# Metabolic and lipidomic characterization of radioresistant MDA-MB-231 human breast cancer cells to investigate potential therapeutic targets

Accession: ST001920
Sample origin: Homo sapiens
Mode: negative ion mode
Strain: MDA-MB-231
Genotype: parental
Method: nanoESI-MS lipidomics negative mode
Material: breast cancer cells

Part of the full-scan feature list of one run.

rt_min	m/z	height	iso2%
1.24	610.3	6.0e3	-
1.24	576.2	3.2e3	-
1.24	593.2	3.1e3	-
1.24	579.3	2.7e3	-
1.24	590.8	2.5e3	-
1.24	538.8	5.4e3	-
1.24	559.9	5.3e3	-
1.24	539.4	5.2e3	-
1.24	836.5	4.4e3	-
1.24	748.6	5.1e3	-
1.24	784.3	5.0e3	-
1.24	534.2	4.2e3	-
1.24	833.7	4.2e3	-
1.24	540.1	3.8e3	-
1.24	819.4	3.4e3	-
1.24	864.6	3.4e3	-
1.24	889.9	3.1e3	-
1.24	722.5	2.5e3	-
1.24	633.8	2.4e3	-
1.24	790.4	5.5e3	-
1.24	533.2	4.2e3	-
1.24	861.7	4.2e3	-
1.24	510.3	3.7e3	-
1.24	1040.0	3.1e3	-
1.24	777.5	3.0e3	-
1.24	844.5	2.9e3	-
1.24	1064.2	2.8e3	-
1.25	511.0	5.9e3	-
1.25	568.2	5.3e3	-
1.25	600.0	2.9e3	-
1.25	582.1	4.4e3	-
1.25	861.5	4.2e3	-
1.25	837.6	2.9e3	-
1.25	615.9	5.5e3	-
1.25	864.1	2.6e3	-
1.25	789.5	6.6e3	-
1.25	889.6	3.8e3	-
1.25	810.7	3.2e3	-
1.25	640.0	3.0e3	-
1.25	773.5	2.9e3	-
1.25	791.4	2.8e3	-
1.25	569.3	2.6e3	-
1.25	619.1	2.5e3	-
1.26	758.1	5.2e3	-
1.26	551.2	3.2e3	-
1.26	792.5	2.7e3	-
1.26	762.7	2.6e3	-
1.26	596.1	5.3e3	-
1.26	578.3	5.1e3	-
1.26	808.2	6.6e3	-
1.26	719.6	3.8e3	-
1.26	569.2	3.4e3	-
1.26	632.6	3.3e3	-
1.26	606.0	2.9e3	-
1.26	1042.5	2.9e3	-
1.26	1041.6	2.5e3	-
1.26	1038.1	2.4e3	-
1.26	785.2	6.8e3	-
1.26	610.6	6.4e3	-
1.26	611.2	5.5e3	-
1.26	862.7	5.1e3	-
1.26	577.9	4.5e3	-
1.26	595.4	4.5e3	-
1.26	1066.7	3.6e3	-
1.26	819.4	3.4e3	-
1.26	889.5	3.3e3	-
1.26	533.2	3.2e3	-
1.26	883.6	3.1e3	-
1.27	593.4	3.8e3	-
1.27	832.0	3.2e3	-
1.27	640.0	3.3e3	-
1.27	844.1	3.1e3	-
1.27	774.5	3.0e3	-
1.27	507.1	2.6e3	-
1.27	616.6	4.0e3	-
1.27	632.6	4.0e3	-
1.27	600.1	3.4e3	-
1.27	802.5	2.6e3	-
1.27	1037.2	2.5e3	-
1.27	612.8	4.8e3	-
1.27	614.1	3.5e3	-
1.27	773.6	2.6e3	-
1.27	861.7	4.5e3	-
1.27	611.8	4.3e3	-
1.27	591.1	3.8e3	-
1.27	597.1	3.2e3	-
1.27	716.6	3.0e3	-
1.27	812.3	2.9e3	-
1.27	601.0	2.7e3	-
1.27	1088.5	2.5e3	-
1.27	749.5	2.5e3	-
1.27	805.9	2.5e3	-
1.28	593.8	6.0e3	-
1.28	616.1	5.4e3	-
1.28	1066.3	4.3e3	-
1.28	550.1	4.3e3	-
1.28	835.1	3.0e3	-
1.28	592.2	5.6e3	-
1.28	818.5	4.9e3	-
1.28	580.2	4.4e3	-
1.28	631.0	4.1e3	-
1.28	783.6	3.5e3	-
1.28	635.0	3.3e3	-
1.28	552.1	3.1e3	-
1.28	913.6	3.0e3	-
1.28	1088.2	2.7e3	-
1.28	837.4	2.6e3	-
1.28	1069.2	2.5e3	-
1.28	553.2	2.4e3	-
1.28	511.2	5.6e3	-
1.28	612.1	4.5e3	-
1.28	810.3	3.6e3	-
1.28	810.5	4.2e3	-
1.28	581.9	3.2e3	-
1.28	614.5	3.1e3	-
1.28	598.3	2.5e3	-
1.29	835.6	5.9e3	-
1.29	592.9	3.5e3	-
1.29	792.5	3.0e3	-
1.29	561.7	6.7e3	-
1.29	587.9	6.2e3	-
1.29	886.6	5.3e3	-
1.29	556.7	3.9e3	-
1.29	776.8	2.9e3	-
1.29	621.1	2.8e3	-
1.29	766.5	2.4e3	-
1.29	560.5	6.5e3	-
1.29	718.5	5.5e3	-
1.29	790.5	4.8e3	-
1.29	607.7	4.2e3	-
1.29	1040.6	4.1e3	-
1.29	633.0	3.2e3	-
1.29	597.1	3.1e3	-
1.29	576.0	3.0e3	-
1.29	508.5	3.0e3	-
1.29	883.6	2.6e3	-
1.29	630.5	2.6e3	-
1.29	623.2	2.4e3	-
1.29	539.2	6.6e3	-
1.29	1038.6	3.3e3	-
1.29	764.4	2.9e3	-
1.29	591.3	2.5e3	-
1.29	773.6	3.1e3	-
1.30	750.6	3.4e3	-
1.30	745.7	2.7e3	-
1.30	593.6	2.5e3	-
1.30	807.4	6.1e3	-
1.30	591.5	3.0e3	-
1.30	581.0	2.9e3	-
1.30	721.7	2.5e3	-
1.30	1035.5	2.5e3	-
1.30	578.0	5.8e3	-
1.30	556.9	5.0e3	-
1.30	808.8	4.9e3	-
1.30	615.7	4.5e3	-
1.30	614.1	4.1e3	-
1.30	1012.5	3.1e3	-
1.30	864.8	3.0e3	-
1.30	616.0	5.8e3	-
1.30	569.2	3.8e3	-
1.30	631.2	3.4e3	-
1.30	844.5	2.8e3	-
1.30	1062.3	2.7e3	-
1.30	1064.5	2.7e3	-
1.30	792.6	2.6e3	-
1.30	631.9	4.4e3	-
1.30	512.1	3.0e3	-
1.31	611.3	5.8e3	-
1.31	718.6	5.0e3	-
1.31	510.6	3.3e3	-
1.31	615.3	3.1e3	-
1.31	804.5	3.0e3	-
1.31	634.5	2.9e3	-
1.31	533.6	2.8e3	-
1.31	762.8	2.5e3	-
1.31	560.1	5.4e3	-
1.31	818.7	4.0e3	-
1.31	833.5	4.0e3	-
1.31	1065.2	3.7e3	-
1.31	749.6	2.8e3	-
1.31	722.7	2.7e3	-
1.31	838.6	2.4e3	-
1.31	612.1	4.5e3	-
1.31	776.5	4.1e3	-
1.31	1064.9	3.4e3	-
1.31	1062.8	3.3e3	-
1.31	762.4	3.3e3	-
1.31	790.0	2.5e3	-
1.31	581.8	2.9e3	-
1.31	623.9	2.9e3	-
1.31	551.9	2.6e3	-
1.32	886.6	6.3e3	-
1.32	1066.0	3.7e3	-
1.32	1040.2	3.1e3	-
1.32	1014.5	2.9e3	-
1.32	583.5	5.8e3	-
1.32	591.1	3.5e3	-
1.32	577.1	2.8e3	-
1.32	550.8	2.5e3	-
1.32	511.2	5.7e3	-
1.32	805.4	4.3e3	-
1.32	832.7	3.3e3	-
1.32	1040.3	2.9e3	-
1.32	1060.7	2.5e3	-
1.32	776.3	2.4e3	-
1.32	606.7	5.9e3	-
1.32	612.8	5.8e3	-
1.32	595.2	4.9e3	-
1.32	611.7	3.6e3	-
1.32	1012.9	2.9e3	-
1.32	1068.8	2.6e3	-
1.32	832.8	2.6e3	-
1.32	642.3	2.6e3	-
1.32	637.1	2.6e3	-
1.33	535.8	5.9e3	-
1.33	557.3	4.9e3	-
1.33	596.5	4.5e3	-
1.33	816.5	3.9e3	-
1.33	550.2	3.5e3	-
1.33	632.1	3.5e3	-
1.33	640.0	2.9e3	-
1.33	862.6	2.8e3	-
1.33	783.4	2.7e3	-
1.33	538.0	5.6e3	-
1.33	538.9	5.0e3	-
1.33	580.2	4.2e3	-
1.33	1040.6	3.8e3	-
1.33	837.5	3.3e3	-
1.33	792.5	3.1e3	-
1.33	716.7	3.0e3	-
1.33	845.5	2.5e3	-
1.33	863.7	6.2e3	-
1.33	588.1	5.7e3	-
1.33	835.9	4.8e3	-
1.33	888.6	4.7e3	-
1.33	606.3	4.4e3	-
1.33	551.0	3.4e3	-
1.33	634.1	2.9e3	-
1.33	533.4	2.5e3	-
1.33	1013.6	2.5e3	-
1.33	1063.3	2.4e3	-
1.33	863.0	2.4e3	-
1.33	567.3	4.4e3	-
1.33	600.2	3.2e3	-
1.33	718.4	3.1e3	-
1.33	614.4	3.0e3	-
1.33	1086.6	2.8e3	-
1.33	549.1	2.7e3	-
1.33	589.6	2.7e3	-
1.33	1069.2	2.4e3	-
1.33	616.0	5.5e3	-
1.33	533.1	3.4e3	-
1.33	883.6	3.1e3	-
1.33	1042.7	2.9e3	-
1.33	595.7	2.5e3	-
1.34	613.2	4.6e3	-
1.34	784.4	3.9e3	-
1.34	864.6	3.8e3	-
1.34	775.6	3.5e3	-
1.34	511.0	6.4e3	-
1.34	589.3	4.0e3	-
1.34	831.4	3.2e3	-
1.34	774.7	3.0e3	-
1.34	641.3	2.5e3	-
1.34	636.3	2.4e3	-
1.34	609.6	5.4e3	-
1.34	595.1	4.9e3	-
1.34	748.6	4.6e3	-
1.34	534.3	4.3e3	-
1.34	558.0	4.2e3	-
1.34	613.7	3.0e3	-
1.34	623.1	2.8e3	-
1.34	820.5	2.6e3	-
1.34	857.6	2.5e3	-
1.34	568.2	6.1e3	-
1.34	1089.7	2.6e3	-
1.35	557.0	5.4e3	-
1.35	539.5	4.7e3	-
1.35	551.2	3.6e3	-
1.35	1067.0	3.3e3	-
1.35	766.6	2.8e3	-
1.35	864.6	4.7e3	-
1.35	578.2	4.3e3	-
1.35	836.6	4.3e3	-
1.35	809.5	3.7e3	-
1.35	1088.3	2.6e3	-
1.35	818.4	5.8e3	-
1.35	784.8	4.5e3	-
1.35	835.3	4.0e3	-
1.35	774.5	3.6e3	-
1.35	552.2	3.6e3	-
1.35	1041.7	3.4e3	-
1.35	1063.6	2.6e3	-
1.35	523.2	2.4e3	-
1.35	612.5	5.5e3	-
1.35	608.0	5.5e3	-
1.35	538.8	4.9e3	-
1.35	805.6	3.5e3	-
1.35	748.8	3.4e3	-
1.35	776.5	3.4e3	-
1.35	746.6	3.4e3	-
1.35	775.7	2.9e3	-
1.35	592.8	2.7e3	-
1.35	844.5	2.5e3	-
1.35	1037.6	2.5e3	-
1.35	745.7	2.4e3	-
1.35	576.1	3.5e3	-
1.35	888.9	3.0e3	-
1.35	773.7	2.8e3	-
1.35	837.6	2.8e3	-
1.35	632.7	2.7e3	-
1.35	1068.8	2.6e3	-
1.36	835.6	6.3e3	-
1.36	576.3	3.1e3	-
1.36	721.6	2.5e3	-
1.36	840.4	2.4e3	-
1.36	587.9	5.5e3	-
1.36	592.2	5.0e3	-
1.36	579.0	3.1e3	-
1.36	1042.5	3.1e3	-
1.36	785.2	5.8e3	-
1.36	509.4	4.7e3	-
1.36	593.1	3.9e3	-
1.36	591.0	3.3e3	-
1.36	722.6	2.7e3	-
1.36	1040.1	2.6e3	-
1.36	539.1	6.8e3	-
1.36	567.1	5.3e3	-
1.36	538.5	5.1e3	-
1.36	624.4	2.4e3	-
1.37	612.5	4.7e3	-
1.37	569.2	3.5e3	-
1.37	913.7	2.5e3	-
1.37	607.2	5.2e3	-
1.37	864.7	4.4e3	-
1.37	806.6	4.3e3	-
1.37	613.4	3.8e3	-
1.37	861.3	3.2e3	-
1.37	886.2	2.8e3	-
1.37	595.7	2.5e3	-
1.37	1037.6	2.5e3	-
1.37	535.7	5.8e3	-
1.37	861.6	4.6e3	-
1.37	806.8	4.5e3	-
1.37	747.2	4.1e3	-
1.37	719.6	3.7e3	-
1.37	791.5	2.7e3	-
1.37	722.5	2.4e3	-
1.38	590.0	4.0e3	-
1.38	632.8	3.5e3	-
1.38	819.5	3.4e3	-
1.38	508.6	3.1e3	-
1.38	507.2	2.9e3	-
1.38	511.2	6.2e3	-
1.38	589.0	4.6e3	-
1.38	591.1	4.2e3	-
1.38	595.0	6.0e3	-
1.38	774.7	2.8e3	-
1.38	1066.7	2.6e3	-
1.38	757.8	3.9e3	-
1.38	718.7	3.6e3	-
1.38	596.8	2.9e3	-
1.38	568.2	6.1e3	-
1.38	510.3	3.8e3	-
1.38	810.9	2.8e3	-
1.39	550.1	4.1e3	-
1.39	599.9	3.2e3	-
1.39	583.5	5.7e3	-
1.39	615.6	3.8e3	-
1.39	581.8	3.2e3	-
1.39	597.2	3.7e3	-
1.39	1038.7	2.5e3	-
1.39	750.5	2.5e3	-
1.39	744.7	2.4e3	-
1.39	821.6	2.4e3	-
1.39	559.9	5.5e3	-
1.39	805.4	5.2e3	-
1.39	790.4	5.0e3	-
1.39	609.8	4.9e3	-
1.39	508.6	3.5e3	-
1.39	631.0	3.4e3	-
1.39	617.1	3.4e3	-
1.39	758.6	3.3e3	-
1.39	618.1	2.8e3	-
1.39	577.3	2.7e3	-
1.39	812.8	2.7e3	-
1.39	620.2	2.6e3	-
1.39	859.6	2.4e3	-
1.40	748.6	5.3e3	-
1.40	567.8	4.3e3	-
1.40	588.5	3.8e3	-
1.40	552.2	3.6e3	-
1.40	510.1	3.5e3	-
1.40	549.2	3.3e3	-
1.40	635.1	2.5e3	-
1.40	810.4	3.6e3	-
1.40	1065.3	2.9e3	-
1.40	837.6	2.8e3	-
1.40	764.4	2.7e3	-
1.40	560.6	6.8e3	-
